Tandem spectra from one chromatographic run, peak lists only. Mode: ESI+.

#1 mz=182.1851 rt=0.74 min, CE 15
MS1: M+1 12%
strong (>30%): 83.078 87.080 100.104 122.030 138.050 182.185
medium (5-30%): 136.980

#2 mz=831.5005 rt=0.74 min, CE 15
strong (>30%): 695.585 699.826 725.640 730.836 746.592 750.864 758.123 760.090 775.354 788.088 791.259 813.390 815.510 823.000

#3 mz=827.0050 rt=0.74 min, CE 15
strong (>30%): 669.098 690.418 692.994 702.428 722.716 755.695 774.473 778.996 792.871 799.023 804.087 809.094 817.241 823.478

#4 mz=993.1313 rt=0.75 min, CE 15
strong (>30%): 815.302 848.044 868.026 872.327 903.760 984.099 993.136
medium (5-30%): 629.014 887.138 889.152 920.089 958.418 981.080 982.439

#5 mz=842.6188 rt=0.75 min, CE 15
strong (>30%): 730.113 731.074 736.746 745.552 769.185 785.562 791.357 798.424 801.409 804.693 812.365 816.810 831.916 834.570

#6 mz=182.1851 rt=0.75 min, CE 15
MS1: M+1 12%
strong (>30%): 70.058 96.058 180.132
medium (5-30%): 100.105 123.049 182.183

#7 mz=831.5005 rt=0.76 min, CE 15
strong (>30%): 455.113 493.963 613.536 715.634 726.359 765.517 769.957 774.809 787.615 796.146 801.286 814.738 815.072 817.399

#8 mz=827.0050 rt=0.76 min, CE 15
strong (>30%): 695.785 696.274 711.096 727.507 733.911 748.268 754.410 797.307 807.202 817.731 822.679 827.017
medium (5-30%): 771.200 779.114

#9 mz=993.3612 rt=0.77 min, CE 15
strong (>30%): 132.043 857.859 861.233 879.423 896.732 898.776 932.901 945.078 957.553 967.883 979.016 986.745 990.621 993.351

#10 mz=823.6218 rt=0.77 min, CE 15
strong (>30%): 635.979 654.215 681.129 711.112 716.219 724.460 749.588 759.233 766.595 770.714 795.652 815.855 823.618 823.633

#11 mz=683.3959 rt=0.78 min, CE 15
strong (>30%): 499.717 571.997 593.244 598.055 600.150
medium (5-30%): 335.901 347.154 390.161 419.671 521.390 594.058 626.605 643.415 681.526

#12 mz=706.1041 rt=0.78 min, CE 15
strong (>30%): 415.176 428.726 445.517 557.236 559.021 603.057 605.959 643.235 648.036 703.957 706.100 706.114
medium (5-30%): 628.033 692.778

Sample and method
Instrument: Waters SYNAPT G2-S
